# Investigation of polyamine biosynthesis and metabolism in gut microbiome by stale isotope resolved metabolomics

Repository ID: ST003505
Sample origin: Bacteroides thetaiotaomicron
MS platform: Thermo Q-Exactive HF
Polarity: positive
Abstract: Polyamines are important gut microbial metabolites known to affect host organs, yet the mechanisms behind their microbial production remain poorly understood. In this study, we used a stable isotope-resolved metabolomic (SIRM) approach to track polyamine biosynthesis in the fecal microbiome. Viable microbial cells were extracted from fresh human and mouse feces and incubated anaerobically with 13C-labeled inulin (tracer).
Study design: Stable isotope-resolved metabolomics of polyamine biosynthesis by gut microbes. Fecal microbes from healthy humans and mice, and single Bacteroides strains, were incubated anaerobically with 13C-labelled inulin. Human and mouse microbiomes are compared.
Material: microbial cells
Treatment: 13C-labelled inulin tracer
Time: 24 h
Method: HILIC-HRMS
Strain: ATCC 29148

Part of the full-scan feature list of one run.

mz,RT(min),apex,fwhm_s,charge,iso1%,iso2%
74.0970,17.12,6.8e5,3,-,-,-
84.0813,17.14,9.7e5,2,-,-,-
133.0972,17.14,8.7e5,3,-,-,-
130.0863,17.14,3.3e5,7,-,-,-
59.0611,17.15,3.2e6,2,-,-,-
74.0970,17.17,6.4e5,1,-,-,-
200.1141,17.17,5.2e5,28,-,-,-
130.0975,17.17,2.9e5,22,-,-,-
84.0813,17.17,9.5e5,2,-,-,-
215.1269,17.17,9.0e5,26,-,-,-
128.0707,17.17,7.7e5,4,-,-,-
116.0708,17.17,5.2e5,10,-,-,-
59.0611,17.18,3.4e6,2,-,-,-
74.0970,17.19,6.6e5,2,-,-,-
84.0813,17.20,8.9e5,3,-,-,-
59.0611,17.20,3.0e6,2,-,-,-
128.0707,17.20,7.2e5,2,-,-,-
147.1127,17.22,1.8e6,50,-,-,-
130.1591,17.22,4.8e5,6,-,-,-
74.0970,17.23,6.2e5,2,-,-,-
84.0813,17.25,7.7e5,1,-,-,-
74.0970,17.25,6.3e5,2,-,-,-
84.0813,17.27,8.1e5,3,-,-,-
128.0707,17.27,7.0e5,6,-,-,-
114.0915,17.27,6.3e5,4,-,-,-
130.1590,17.27,4.5e5,4,-,-,-
131.0815,17.27,3.4e5,27,-,-,-
214.1418,17.27,3.0e5,15,-,-,-
320.1714,17.28,1.1e6,50,-,-,-
133.0971,17.28,9.0e5,7,-,-,-
224.1279,17.28,7.3e5,617,-,-,-
74.0970,17.28,6.9e5,4,-,-,-
111.0919,17.28,3.3e5,8,-,-,-
214.1390,17.28,2.9e5,3,-,-,-
104.0711,17.30,1.3e6,1,-,-,-
84.0813,17.31,7.6e5,3,-,-,-
59.0611,17.32,3.2e6,1,-,-,-
114.0916,17.32,6.4e5,10,-,-,-
171.1491,17.32,5.6e5,665,-,-,-
112.0872,17.32,2.9e5,3,-,-,-
89.0795,17.33,3.1e5,9,-,-,-
84.0813,17.34,7.0e5,4,-,-,-
116.0708,17.34,4.5e5,1,-,-,-
128.0707,17.38,5.8e5,2,-,-,-
113.1075,17.38,3.0e5,96,-,-,-
74.0970,17.39,6.6e5,7,-,-,-
112.0872,17.39,2.8e5,6,1,7,-
59.0611,17.40,3.0e6,1,-,-,-
59.0611,17.41,2.8e6,1,-,-,-
104.0711,17.41,1.3e6,2,-,-,-
128.0707,17.41,5.6e5,5,-,-,-
59.0611,17.43,2.9e6,3,-,-,-
130.1591,17.46,4.4e5,3,-,-,-
84.0813,17.47,6.3e5,3,-,-,-
101.0798,17.47,4.2e5,2,-,-,-
111.0919,17.47,3.3e5,8,-,-,-
112.0871,17.47,2.9e5,3,-,-,-
59.0611,17.47,2.9e6,1,-,-,-
128.0707,17.47,5.4e5,2,-,-,-
116.0708,17.47,5.1e5,8,-,-,-
202.1297,17.47,3.5e5,26,-,-,-
74.0970,17.48,6.6e5,2,-,-,-
114.0915,17.48,6.2e5,4,-,-,-
59.0611,17.49,2.7e6,1,-,-,-
59.0611,17.50,3.0e6,1,-,-,-
128.0706,17.50,5.2e5,3,-,-,-
59.0611,17.51,2.7e6,1,-,-,-
74.0971,17.52,5.7e5,1,-,-,-
131.0815,17.53,3.0e5,24,-,-,-
101.0795,17.54,4.0e5,2,-,-,-
74.0970,17.54,6.4e5,6,-,-,-
133.0972,17.56,9.8e5,16,-,-,-
114.0915,17.56,5.8e5,3,-,-,-
114.0916,17.59,5.8e5,9,-,-,-
84.0813,17.59,5.4e5,4,-,-,-
101.0794,17.59,4.3e5,3,1,5,-
59.0611,17.60,3.0e6,4,-,-,-
89.0795,17.66,3.0e5,1,-,-,-
133.0972,17.66,9.8e5,5,-,-,-
116.0708,17.66,5.1e5,12,-,-,-
113.1076,17.66,2.7e5,1,-,-,-
111.0919,17.67,3.2e5,11,-,-,-
59.0611,17.67,2.8e6,1,-,-,-
103.1319,17.67,2.5e5,1,-,-,-
89.0795,17.70,2.8e5,9,-,-,-
133.0971,17.71,9.7e5,2,-,-,-
59.0611,17.71,2.4e6,2,-,-,-
84.0813,17.72,4.4e5,3,-,-,-
59.0611,17.73,2.8e6,2,-,-,-
59.0611,17.73,2.6e6,2,-,-,-
74.0970,17.73,6.8e5,5,-,-,-
128.0707,17.75,3.9e5,8,-,-,-
59.0611,17.76,2.5e6,2,-,-,-
133.0972,17.79,1.1e6,6,-,-,-
130.1591,17.79,4.3e5,55,-,-,-
101.0794,17.79,4.3e5,4,-,-,-
113.1076,17.79,2.8e5,8,-,-,-
59.0611,17.80,2.8e6,2,-,-,-
84.0813,17.81,4.2e5,3,-,-,-
114.0916,17.82,5.8e5,8,-,-,-
